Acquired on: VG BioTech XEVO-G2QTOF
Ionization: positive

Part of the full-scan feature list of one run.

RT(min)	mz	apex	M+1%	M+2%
0.06	187.964	1.1e2	-	-
0.10	171.992	1.8e2	-	-
0.10	145.956	1.4e2	-	-
0.10	182.993	1.3e2	-	-
0.12	97.967	1.4e2	-	-
0.12	147.929	1.3e2	-	-
0.12	118.944	1.8e2	-	-
0.12	199.991	1.1e2	-	-
0.13	139.962	2.3e2	-	-
0.13	156.968	1.3e2	-	-
0.13	110.021	1.2e2	-	-
0.14	107.950	1.4e2	-	-
0.15	208.942	1.2e2	-	-
0.15	159.962	2.9e2	-	-
0.15	117.934	2.2e2	-	-
0.15	154.966	1.3e2	-	-
0.16	191.933	1.1e2	-	-
0.16	113.964	2.7e2	-	-
0.17	145.931	2.5e2	-	-
0.17	153.126	1.1e2	-	-
0.19	154.989	1.3e2	-	-
0.19	117.938	1.2e2	-	-
0.19	118.939	1.1e2	-	-
0.21	136.953	1.1e2	-	-
0.21	143.961	4.0e2	-	-
0.22	97.969	2.0e2	-	-
0.22	139.963	1.4e2	-	-
0.22	163.939	2.7e2	-	-
0.22	184.989	1.6e2	-	-
0.22	161.970	1.5e2	-	-
0.23	118.945	2.7e2	-	-
0.23	169.977	1.2e2	-	-
0.24	184.985	2.2e2	-	-
0.24	100.932	1.3e2	-	-
0.25	156.964	1.9e2	-	-
0.25	145.953	1.3e2	-	-
0.26	96.960	1.7e2	-	-
0.26	146.938	1.2e2	-	-
0.26	143.958	3.1e2	-	-
0.27	113.965	3.8e2	-	-
0.28	142.961	2.3e2	-	-
0.28	171.993	2.2e2	-	-
0.28	145.930	1.5e2	-	-
0.29	159.964	3.4e2	-	-
0.29	182.961	1.7e2	-	-
0.29	139.965	1.5e2	-	-
0.29	131.928	1.3e2	-	-
0.29	149.930	1.1e2	-	-
0.29	153.128	1.2e2	-	-
0.32	163.942	3.2e2	-	-
0.32	158.006	1.1e2	-	-
0.32	171.150	1.4e2	-	-
0.35	139.964	1.7e2	-	-
0.35	156.968	2.2e2	-	-
0.36	184.984	2.4e2	-	-
0.36	159.962	1.1e2	-	-
0.36	142.958	1.4e2	-	-
0.37	182.962	1.7e2	-	-
0.37	145.953	1.8e2	-	-
0.37	163.934	1.1e2	-	-
0.38	159.968	3.3e2	-	-
0.38	154.965	1.5e2	-	-
0.41	147.931	1.5e2	-	-
0.43	143.962	1.3e2	-	-
0.44	171.994	1.5e2	-	-
0.44	169.975	1.2e2	-	-
0.44	156.964	1.9e2	-	-
0.44	131.931	1.4e2	-	-
0.44	223.060	1.2e2	-	-
0.45	184.988	2.4e2	-	-
0.45	145.930	1.3e2	-	-
0.45	146.938	1.1e2	-	-
0.45	97.968	1.5e2	-	-
0.47	96.962	1.9e2	-	-
0.51	143.959	2.7e2	-	-
0.51	118.940	2.3e2	-	-
0.52	159.969	3.3e2	-	-
0.52	154.988	1.1e2	-	-
0.52	97.966	1.7e2	-	-
0.52	142.957	1.3e2	-	-
0.55	139.962	2.7e2	-	-
0.55	117.934	1.9e2	-	-
0.55	156.968	1.3e2	-	-
0.56	156.964	2.1e2	-	-
0.56	149.931	1.2e2	-	-
0.56	107.950	1.7e2	-	-
0.58	171.995	2.3e2	-	-
0.58	145.934	1.2e2	-	-
0.58	145.930	1.7e2	-	-
0.58	142.960	1.7e2	-	-
0.60	113.965	3.8e2	-	-
0.61	163.940	3.0e2	-	-
0.61	169.978	1.3e2	-	-
0.61	139.965	1.2e2	-	-
0.62	182.958	1.9e2	-	-
0.62	171.993	1.8e2	-	-
0.62	142.955	1.2e2	-	-
0.63	107.949	1.4e2	-	-
0.63	159.972	1.3e2	-	-
0.63	184.985	1.7e2	-	-
0.66	96.960	2.1e2	-	-
0.66	113.963	2.4e2	-	-
0.66	131.968	1.2e2	-	-
0.67	158.001	1.4e2	-	-
0.67	161.969	1.4e2	-	-
0.68	139.963	2.0e2	-	-
0.70	203.921	2.3e2	-	-
0.71	68.979	2.1e2	-	-
0.74	100.023	2.8e2	-	-
0.74	337.970	2.7e2	-	-
0.74	94.545	2.2e2	-	-
0.76	297.946	2.7e2	-	-
0.76	140.961	2.6e2	-	-
0.76	74.529	1.9e2	-	-
0.76	83.039	1.7e2	-	-
0.88	116.034	4.1e2	-	-
0.89	175.058	3.8e2	-	-
0.89	176.092	3.0e2	-	-
0.93	397.036	3.5e2	-	-
0.93	365.104	2.0e2	-	-
0.93	87.044	1.9e2	-	-
0.95	186.076	4.0e2	-	-
0.95	723.206	3.7e2	-	-
0.95	441.099	3.4e2	-	-
0.95	194.140	2.5e2	-	-
0.95	117.057	2.4e2	-	-
0.95	723.186	1.7e2	-	-
0.96	738.177	4.0e2	-	-
0.96	271.082	3.6e2	-	-
0.96	95.049	3.1e2	-	-
0.96	805.185	2.8e2	-	-
0.96	160.095	2.8e2	-	-
0.96	337.089	2.7e2	-	-
0.96	133.047	2.5e2	-	-
0.96	187.000	2.3e2	-	-
0.96	206.103	2.2e2	-	-
0.96	448.165	2.1e2	-	-
0.96	171.027	1.7e2	-	-
0.96	168.065	1.5e2	-	-
0.96	307.003	1.1e2	-	-
0.98	161.044	2.7e2	-	-
0.98	311.094	1.5e2	-	-
0.98	337.067	1.4e2	-	-
1.00	405.008	4.1e2	-	-
1.00	368.004	2.4e2	-	-
1.02	162.021	3.8e2	-	-
1.02	230.991	3.5e2	-	-
1.02	307.091	2.9e2	-	-
1.02	344.089	2.7e2	-	-
1.02	175.020	2.2e2	-	-
1.02	388.984	1.5e2	-	-
1.02	464.070	1.3e2	-	-
1.05	189.036	3.8e2	-	-
1.05	175.026	3.0e2	-	-
1.05	141.956	2.3e2	-	-
1.06	129.021	3.1e2	-	-
1.06	89.023	2.9e2	-	-
1.06	101.023	2.9e2	-	-
1.06	254.970	2.0e2	-	-
1.06	323.976	1.8e2	-	-
1.07	261.034	2.4e2	-	-
1.07	113.963	1.5e2	-	-
1.08	278.978	1.9e2	-	-
1.08	115.042	1.6e2	-	-
1.08	251.068	2.4e2	-	-
1.08	144.980	1.4e2	-	-
1.08	216.966	1.4e2	-	-
1.09	177.955	2.0e2	-	-
1.09	172.062	1.8e2	-	-
1.10	128.950	3.1e2	-	-
1.10	291.022	3.0e2	-	-
1.10	171.029	2.2e2	-	-
1.10	206.952	1.9e2	-	-
1.10	159.945	1.7e2	-	-
1.10	231.969	2.1e2	-	-
1.10	123.054	1.2e2	-	-
1.11	131.034	2.2e2	-	-
1.11	495.009	1.5e2	-	-
1.11	393.972	1.3e2	-	-
1.11	270.117	2.2e2	-	-
1.11	396.038	2.0e2	-	-
1.11	265.015	1.6e2	-	-
1.11	229.980	1.5e2	-	-
1.11	190.104	1.4e2	-	-
1.11	186.998	1.2e2	-	-
1.12	139.040	2.0e2	-	-
1.12	278.971	1.8e2	-	-
1.12	405.005	1.7e2	-	-
1.12	335.974	1.6e2	-	-
1.12	335.075	1.1e2	-	-
1.13	161.049	1.5e2	-	-
1.13	463.062	1.2e2	-	-
1.13	149.931	1.2e2	-	-
1.13	254.964	1.8e2	-	-
1.13	127.041	1.8e2	-	-
1.13	275.968	1.7e2	-	-
1.13	162.019	1.5e2	-	-
1.14	147.030	2.1e2	-	-
1.14	203.955	1.2e2	-	-
1.14	361.995	1.5e2	-	-
1.14	278.942	1.4e2	-	-
1.14	291.018	1.4e2	-	-
1.14	393.989	1.2e2	-	-
1.15	148.057	3.2e2	-	-
1.15	131.030	1.7e2	-	-
1.15	307.082	1.3e2	-	-
1.15	379.964	2.7e2	-	-
1.15	172.054	2.2e2	-	-
1.15	130.044	1.1e2	-	-
1.16	128.952	2.2e2	-	-
1.16	251.070	2.2e2	-	-
1.16	131.034	1.9e2	-	-
1.16	113.022	1.5e2	-	-
1.16	115.039	3.0e2	-	-
1.16	85.029	1.5e2	-	-
1.16	182.984	1.5e2	-	-
1.17	335.982	3.8e2	28	-
1.17	309.101	2.8e2	-	-
1.17	343.917	1.7e2	-	-
1.17	141.018	3.0e2	-	-
1.17	174.074	2.6e2	-	-
1.17	201.958	2.3e2	-	-
1.17	98.982	1.7e2	-	-
1.17	145.047	1.2e2	-	-
1.17	130.053	1.1e2	-	-
1.18	158.962	2.9e2	-	-
1.18	130.967	2.4e2	-	-
1.21	72.081	2.8e2	-	-
1.21	426.014	1.5e2	-	-
1.21	176.027	1.4e2	-	-
1.21	233.062	1.4e2	-	-
1.21	128.946	1.3e2	-	-
1.21	344.927	1.1e2	-	-
1.23	212.005	2.4e2	-	-
1.23	409.024	2.4e2	-	-
1.23	210.065	1.1e2	-	-
1.24	439.979	2.5e2	-	-
1.24	381.083	1.8e2	-	-
1.24	186.111	1.8e2	-	-
1.24	68.999	1.5e2	-	-
1.24	391.990	1.5e2	-	-
1.24	305.962	1.2e2	-	-
1.25	291.951	3.5e2	-	-
1.25	264.965	2.6e2	-	-
1.25	201.953	2.6e2	-	-
1.25	408.035	1.5e2	-	-
1.25	131.030	1.1e2	-	-
1.25	176.030	1.1e2	-	-
1.27	187.987	1.7e2	-	-
1.27	141.005	1.2e2	-	-
1.29	440.985	2.7e2	-	-
1.29	112.009	2.4e2	-	-
1.29	682.898	1.5e2	-	-
1.29	544.072	1.2e2	-	-
1.29	308.023	1.2e2	-	-
1.30	189.042	2.2e2	-	-
1.30	148.031	1.2e2	-	-
1.34	335.068	2.2e2	-	-
1.34	287.975	2.2e2	-	-
1.35	277.034	3.4e2	-	-
1.35	128.948	2.6e2	-	-
1.35	133.034	1.3e2	-	-
1.35	137.064	1.3e2	-	-
1.35	134.047	1.1e2	-	-
1.37	148.057	2.0e2	-	-
1.37	153.129	1.3e2	-	-
1.38	287.982	3.4e2	-	-
1.38	251.070	3.3e2	-	-
1.38	220.117	2.3e2	-	-
1.40	198.144	3.9e2	-	-
1.40	110.007	1.4e2	-	-
1.41	201.960	2.8e2	-	-
1.41	154.089	2.4e2	-	-
1.41	290.077	2.1e2	-	-
1.41	155.975	1.4e2	-	-
1.41	231.096	1.2e2	-	-
1.43	172.010	3.3e2	-	-
1.43	137.059	2.9e2	-	-
1.43	682.908	1.8e2	-	-
1.43	87.008	1.2e2	-	-
1.47	439.987	2.7e2	-	-
1.47	137.057	2.6e2	-	-
1.47	148.061	2.5e2	-	-
1.47	337.090	1.7e2	-	-
1.47	347.971	1.2e2	-	-
1.48	409.019	3.8e2	-	-
1.48	440.977	3.1e2	-	-
1.48	68.996	3.1e2	-	-
1.48	544.080	1.8e2	-	-
1.48	173.010	1.2e2	-	-
1.50	308.020	3.9e2	-	-
1.50	130.051	2.9e2	-	-
1.50	232.990	2.4e2	-	-
1.50	391.993	2.0e2	-	-
1.50	683.924	1.5e2	-	-
1.50	344.096	1.5e2	-	-
1.51	144.101	2.4e2	-	-
1.51	423.011	2.2e2	-	-
1.51	442.974	1.9e2	-	-
1.51	206.012	1.7e2	-	-
1.51	440.964	1.3e2	-	-
1.51	364.115	1.2e2	-	-
1.53	435.975	2.0e2	-	-
1.53	332.563	1.7e2	-	-
1.53	241.154	1.4e2	-	-
1.53	187.984	1.3e2	-	-
1.53	68.992	1.1e2	-	-
1.54	188.092	1.2e2	-	-
1.56	174.073	2.5e2	-	-
1.56	381.081	1.4e2	-	-
1.56	242.067	1.2e2	-	-
1.59	164.074	2.4e2	-	-
1.59	114.971	1.4e2	-	-
1.59	184.988	1.1e2	-	-
1.60	287.976	2.1e2	-	-
1.60	428.033	2.0e2	-	-
1.62	143.960	1.4e2	-	-
1.62	309.095	1.4e2	-	-
1.62	123.054	1.3e2	-	-
1.62	149.931	1.2e2	-	-
1.62	136.071	1.1e2	-	-
1.62	256.132	1.4e2	-	-
1.62	273.941	1.1e2	-	-
1.63	198.145	4.1e2	-	-
1.63	245.945	1.2e2	-	-
1.63	263.956	3.2e2	-	-
1.64	127.038	2.4e2	-	-
1.64	147.042	1.1e2	-	-
1.65	381.086	1.2e2	-	-
1.65	114.055	2.9e2	-	-
1.65	263.952	2.2e2	-	-
1.65	198.152	2.0e2	-	-
1.65	189.036	1.2e2	-	-
1.66	241.156	2.5e2	-	-
1.66	174.077	2.1e2	-	-
1.66	113.964	2.0e2	-	-
1.66	229.152	1.7e2	-	-
1.66	277.070	1.5e2	-	-
1.66	201.953	1.9e2	-	-
1.66	277.066	1.3e2	-	-
1.67	174.072	2.6e2	-	-
1.67	289.977	1.1e2	-	-
1.67	241.151	2.3e2	-	-
1.67	184.984	1.8e2	-	-
1.67	241.161	1.4e2	-	-
1.68	344.095	3.3e2	-	-
1.68	437.973	2.4e2	-	-
1.70	135.945	1.4e2	-	-
1.70	114.051	1.6e2	-	-
1.71	166.057	1.4e2	-	-
1.71	159.964	1.2e2	-	-
1.72	128.951	3.7e2	-	-
1.72	130.966	3.6e2	-	-
1.72	277.032	1.6e2	-	-
1.72	186.112	1.1e2	-	-
1.72	113.961	1.7e2	-	-
1.72	277.063	2.0e2	-	-
1.75	251.645	1.2e2	-	-
1.75	440.058	1.2e2	-	-
1.75	169.982	1.1e2	-	-
1.76	101.022	3.8e2	-	-
1.76	251.142	1.7e2	-	-
1.76	127.039	1.7e2	-	-
1.76	420.182	1.6e2	-	-
1.76	166.071	3.8e2	-	-
1.76	230.979	1.9e2	-	-
1.76	292.020	1.8e2	-	-
1.76	85.029	1.1e2	-	-
1.77	142.121	2.5e2	-	-
1.77	147.041	2.4e2	-	-
1.77	166.061	2.0e2	-	-
1.77	119.049	1.7e2	-	-
1.78	147.045	2.7e2	-	-
1.78	123.046	2.2e2	-	-
1.78	319.980	1.2e2	-	-
1.79	133.107	2.8e2	-	-
1.80	139.091	1.4e2	-	-
1.80	111.005	1.2e2	-	-
1.81	113.964	1.7e2	-	-
1.81	251.144	1.6e2	-	-
1.82	307.083	4.1e2	-	-
1.82	122.066	3.2e2	-	-
1.82	176.091	2.7e2	-	-
1.82	130.086	1.8e2	-	-
1.82	241.113	1.4e2	-	-
1.83	318.121	2.2e2	-	-
1.83	186.955	1.6e2	-	-
1.84	169.975	2.1e2	-	-
1.84	226.070	1.4e2	-	-
1.84	198.150	3.2e2	-	-
1.84	322.100	2.3e2	-	-
1.84	289.067	1.4e2	-	-
1.84	176.036	1.2e2	-	-
1.85	147.029	1.4e2	-	-
1.86	237.085	3.1e2	-	-
1.86	147.026	1.9e2	-	-
1.86	184.986	1.7e2	-	-
1.86	308.085	2.4e2	-	-
1.86	251.136	2.1e2	-	-
1.86	136.061	1.4e2	-	-
